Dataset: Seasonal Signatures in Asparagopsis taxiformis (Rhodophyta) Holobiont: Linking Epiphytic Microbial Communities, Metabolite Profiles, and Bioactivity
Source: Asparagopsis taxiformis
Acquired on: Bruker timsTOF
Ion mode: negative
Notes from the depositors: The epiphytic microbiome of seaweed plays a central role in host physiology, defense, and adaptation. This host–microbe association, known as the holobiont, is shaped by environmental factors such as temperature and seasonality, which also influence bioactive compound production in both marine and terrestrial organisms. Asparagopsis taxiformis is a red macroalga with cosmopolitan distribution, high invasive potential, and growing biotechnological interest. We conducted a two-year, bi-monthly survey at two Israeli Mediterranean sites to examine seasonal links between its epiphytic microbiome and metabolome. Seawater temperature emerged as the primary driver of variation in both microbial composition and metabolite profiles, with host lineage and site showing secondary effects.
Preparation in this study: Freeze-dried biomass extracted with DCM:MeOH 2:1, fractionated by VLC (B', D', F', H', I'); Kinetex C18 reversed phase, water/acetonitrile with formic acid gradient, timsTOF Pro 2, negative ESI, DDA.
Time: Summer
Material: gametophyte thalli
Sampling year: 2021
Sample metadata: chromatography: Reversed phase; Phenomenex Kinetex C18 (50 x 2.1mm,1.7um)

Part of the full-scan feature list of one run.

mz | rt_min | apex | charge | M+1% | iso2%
418.3426 | 10.42 | 1.1e3 | - | - | -
733.5025 | 10.45 | 3.2e3 | 1 | 64 | -
597.4533 | 10.45 | 2.5e3 | - | - | -
911.5528 | 10.45 | 2.4e3 | - | - | -
108.9965 | 10.45 | 2.3e3 | - | - | -
363.1852 | 10.45 | 2.1e3 | - | - | -
741.3495 | 10.45 | 2.1e3 | - | - | -
332.2958 | 10.45 | 2.1e3 | - | - | -
476.2760 | 10.45 | 2.0e3 | - | - | -
731.3212 | 10.45 | 1.9e3 | - | - | -
467.3377 | 10.45 | 1.8e3 | - | - | -
835.5596 | 10.45 | 1.6e3 | - | - | -
236.1056 | 10.45 | 1.6e3 | - | - | -
855.5451 | 10.48 | 4.5e3 | 1 | 41 | -
555.2667 | 10.48 | 3.3e3 | - | - | -
869.5565 | 10.48 | 2.9e3 | - | - | -
809.5394 | 10.48 | 2.6e3 | - | - | -
391.0217 | 10.48 | 2.6e3 | - | - | -
645.5123 | 10.48 | 2.4e3 | - | - | -
243.1969 | 10.48 | 2.0e3 | - | - | -
496.2826 | 10.48 | 1.9e3 | - | - | -
517.2854 | 10.48 | 1.6e3 | - | - | -
405.3365 | 10.48 | 1.6e3 | - | - | -
666.4904 | 10.48 | 1.5e3 | - | - | -
469.3537 | 10.48 | 1.4e3 | - | - | -
834.6788 | 10.48 | 1.3e3 | - | - | -
529.4296 | 10.51 | 5.3e3 | - | - | -
525.3107 | 10.51 | 4.3e3 | - | - | -
403.3244 | 10.51 | 3.8e3 | - | - | -
756.5632 | 10.51 | 2.5e3 | - | - | -
739.4694 | 10.51 | 2.3e3 | - | - | -
395.3532 | 10.51 | 2.1e3 | - | - | -
678.2774 | 10.51 | 1.6e3 | - | - | -
220.8294 | 10.51 | 1.3e3 | - | - | -
885.5379 | 10.54 | 4.9e3 | - | - | -
702.5359 | 10.54 | 4.9e3 | - | - | -
661.4713 | 10.54 | 4.1e3 | - | - | -
888.6914 | 10.54 | 2.6e3 | 1 | 70 | -
589.4848 | 10.54 | 2.1e3 | - | - | -
285.2441 | 10.54 | 1.9e3 | - | - | -
900.5551 | 10.54 | 1.8e3 | - | - | -
720.3196 | 10.54 | 1.8e3 | - | - | -
677.2799 | 10.54 | 1.4e3 | - | - | -
682.3333 | 10.58 | 4.6e3 | - | - | -
736.2895 | 10.58 | 3.3e3 | - | - | -
548.4247 | 10.58 | 2.8e3 | - | - | -
611.3847 | 10.58 | 2.7e3 | - | - | -
409.4051 | 10.61 | 4.7e3 | - | - | -
407.3534 | 10.61 | 4.1e3 | - | - | -
981.5767 | 10.61 | 2.9e3 | - | - | -
582.3587 | 10.61 | 2.4e3 | - | - | -
417.3402 | 10.64 | 4.7e3 | - | - | -
759.5182 | 10.64 | 4.3e3 | 1 | 41 | -
218.8311 | 10.64 | 4.0e3 | - | - | -
579.4210 | 10.64 | 3.9e3 | - | - | -
461.3630 | 10.64 | 3.7e3 | - | - | -
886.5410 | 10.64 | 2.9e3 | 1 | 77 | -
507.3693 | 10.64 | 2.9e3 | - | - | -
536.3533 | 10.64 | 2.6e3 | - | - | -
367.1623 | 10.64 | 2.0e3 | - | - | -
914.5909 | 10.64 | 1.8e3 | - | - | -
237.0986 | 10.64 | 1.7e3 | - | - | -
477.3586 | 10.67 | 4.4e3 | - | - | -
695.5398 | 10.67 | 3.9e3 | - | - | -
665.4894 | 10.67 | 3.6e3 | - | - | -
734.3099 | 10.67 | 3.0e3 | - | - | -
561.4387 | 10.67 | 2.2e3 | - | - | -
508.3656 | 10.67 | 1.8e3 | - | - | -
492.3759 | 10.67 | 1.6e3 | - | - | -
395.3532 | 10.70 | 4.2e3 | - | - | -
841.5681 | 10.70 | 4.1e3 | - | - | -
695.4285 | 10.70 | 4.1e3 | - | - | -
827.5547 | 10.70 | 3.6e3 | - | - | -
849.5370 | 10.70 | 3.5e3 | - | - | -
617.4257 | 10.70 | 3.3e3 | - | - | -
539.3253 | 10.70 | 3.0e3 | - | - | -
725.5185 | 10.70 | 3.0e3 | - | - | -
490.3555 | 10.70 | 2.6e3 | - | - | -
614.3584 | 10.70 | 2.6e3 | - | - | -
578.4192 | 10.70 | 2.0e3 | - | - | -
588.4470 | 10.70 | 1.9e3 | - | - | -
531.3740 | 10.70 | 1.8e3 | - | - | -
901.5628 | 10.70 | 1.6e3 | - | - | -
843.5476 | 10.70 | 1.5e3 | - | - | -
730.5023 | 10.73 | 4.9e3 | 1 | 51 | -
489.3593 | 10.73 | 4.6e3 | - | - | -
805.5106 | 10.73 | 4.2e3 | 1 | 68 | -
913.5875 | 10.73 | 3.9e3 | - | - | -
833.6766 | 10.73 | 3.6e3 | - | - | -
737.4665 | 10.73 | 3.4e3 | - | - | -
307.1955 | 10.73 | 3.3e3 | - | - | -
735.4468 | 10.73 | 2.6e3 | - | - | -
262.8215 | 10.73 | 2.4e3 | - | - | -
282.2806 | 10.73 | 2.3e3 | - | - | -
264.8193 | 10.73 | 2.3e3 | - | - | -
344.2807 | 10.73 | 2.0e3 | - | - | -
711.4238 | 10.73 | 1.9e3 | - | - | -
826.5574 | 10.73 | 1.8e3 | - | - | -
707.4888 | 10.77 | 5.4e3 | 1 | 45 | -
299.2595 | 10.77 | 5.2e3 | - | - | -
729.6253 | 10.77 | 4.4e3 | 1 | 59 | -
861.5353 | 10.77 | 4.3e3 | - | - | -
505.3324 | 10.77 | 4.0e3 | - | - | -
762.5804 | 10.77 | 3.7e3 | 1 | 68 | -
543.4452 | 10.77 | 3.0e3 | - | - | -
323.2958 | 10.77 | 3.0e3 | - | - | -
450.8532 | 10.77 | 2.7e3 | - | - | -
383.1749 | 10.77 | 2.4e3 | - | - | -
487.3626 | 10.77 | 2.1e3 | - | - | -
749.4632 | 10.77 | 2.1e3 | - | - | -
469.3901 | 10.77 | 2.0e3 | - | - | -
846.6389 | 10.77 | 1.4e3 | - | - | -
182.9887 | 10.80 | 4.3e3 | - | - | -
789.5714 | 10.80 | 3.8e3 | 1 | 45 | -
789.5358 | 10.80 | 3.0e3 | - | - | -
743.5302 | 10.80 | 2.6e3 | - | - | -
1013.6046 | 10.80 | 2.3e3 | - | - | -
717.5720 | 10.80 | 2.1e3 | - | - | -
567.4628 | 10.80 | 1.9e3 | - | - | -
171.1029 | 10.80 | 1.5e3 | - | - | -
905.4625 | 10.83 | 5.4e3 | - | - | -
776.5593 | 10.83 | 3.2e3 | - | - | -
612.3312 | 10.83 | 3.1e3 | - | - | -
757.5247 | 10.83 | 2.4e3 | - | - | -
760.6201 | 10.83 | 2.3e3 | - | - | -
542.4421 | 10.83 | 2.2e3 | - | - | -
787.5213 | 10.83 | 1.7e3 | - | - | -
365.2191 | 10.83 | 1.6e3 | - | - | -
467.2321 | 10.83 | 1.5e3 | - | - | -
429.8477 | 10.86 | 5.0e3 | 2 | 61 | -
536.4082 | 10.86 | 4.6e3 | - | - | -
527.4469 | 10.86 | 3.6e3 | - | - | -
681.4115 | 10.86 | 2.8e3 | - | - | -
675.4845 | 10.89 | 3.4e3 | - | - | -
709.3258 | 10.89 | 3.2e3 | - | - | -
448.3794 | 10.89 | 3.0e3 | - | - | -
699.5417 | 10.89 | 2.5e3 | - | - | -
501.4160 | 10.89 | 2.4e3 | - | - | -
608.4890 | 10.89 | 2.0e3 | - | - | -
240.0790 | 10.92 | 4.7e3 | - | - | -
241.0746 | 10.92 | 4.3e3 | - | - | -
873.4553 | 10.92 | 3.9e3 | - | - | -
626.4552 | 10.92 | 2.2e3 | - | - | -
170.8450 | 10.92 | 2.1e3 | - | - | -
253.0936 | 10.92 | 2.1e3 | - | - | -
607.4569 | 10.92 | 2.1e3 | - | - | -
755.4272 | 10.92 | 1.9e3 | - | - | -
221.0674 | 10.95 | 3.3e3 | - | - | -
917.4618 | 10.95 | 3.0e3 | 1 | 59 | -
755.5277 | 10.95 | 2.7e3 | - | - | -
590.4784 | 10.95 | 2.6e3 | - | - | -
526.3126 | 10.95 | 1.9e3 | - | - | -
553.3120 | 10.95 | 1.8e3 | - | - | -
703.5405 | 10.95 | 1.6e3 | - | - | -
594.2020 | 10.98 | 4.7e3 | - | - | -
704.5715 | 10.98 | 4.4e3 | - | - | -
161.1004 | 10.98 | 4.3e3 | - | - | -
724.4562 | 10.98 | 3.7e3 | 1 | 65 | -
899.5528 | 10.98 | 3.7e3 | 1 | 68 | -
537.3920 | 10.98 | 2.9e3 | - | - | -
638.2867 | 10.98 | 2.8e3 | - | - | -
443.1414 | 10.98 | 2.7e3 | - | - | -
718.5882 | 10.98 | 2.4e3 | - | - | -
913.5698 | 10.98 | 2.3e3 | - | - | -
647.3059 | 10.98 | 2.1e3 | - | - | -
311.1175 | 10.98 | 2.0e3 | - | - | -
455.2715 | 10.98 | 1.9e3 | - | - | -
144.9648 | 10.98 | 1.9e3 | - | - | -
826.5567 | 10.98 | 1.6e3 | - | - | -
555.3094 | 10.98 | 1.6e3 | - | - | -
885.5932 | 11.02 | 5.0e3 | 1 | 68 | -
578.2686 | 11.02 | 3.6e3 | - | - | -
419.1513 | 11.02 | 3.3e3 | - | - | -
479.3052 | 11.02 | 3.2e3 | - | - | -
515.2812 | 11.02 | 3.2e3 | - | - | -
719.5502 | 11.02 | 2.9e3 | 1 | 54 | -
765.5547 | 11.02 | 2.7e3 | 1 | 57 | -
595.4513 | 11.02 | 2.6e3 | - | - | -
357.3197 | 11.02 | 2.5e3 | - | - | -
121.0295 | 11.02 | 2.5e3 | - | - | -
916.7286 | 11.02 | 2.2e3 | - | - | -
795.5558 | 11.02 | 2.2e3 | - | - | -
682.3333 | 11.02 | 2.2e3 | - | - | -
715.4182 | 11.02 | 2.2e3 | - | - | -
487.2684 | 11.02 | 2.0e3 | - | - | -
441.2633 | 11.02 | 1.8e3 | - | - | -
115.9207 | 11.02 | 1.8e3 | - | - | -
825.5345 | 11.02 | 1.5e3 | - | - | -
695.4741 | 11.05 | 5.2e3 | - | - | -
726.6250 | 11.05 | 4.2e3 | 1 | 47 | -
701.5425 | 11.05 | 3.8e3 | - | - | -
172.8432 | 11.05 | 3.8e3 | - | - | -
569.3289 | 11.05 | 3.7e3 | 1 | 60 | 62
871.4578 | 11.05 | 3.4e3 | 1 | 56 | -
680.6191 | 11.05 | 3.3e3 | 1 | 55 | -
453.3940 | 11.05 | 3.3e3 | - | - | -
411.3480 | 11.05 | 2.9e3 | - | - | -
299.0448 | 11.05 | 2.4e3 | - | - | -
657.3352 | 11.05 | 2.4e3 | - | - | -
738.4696 | 11.05 | 2.1e3 | - | - | -
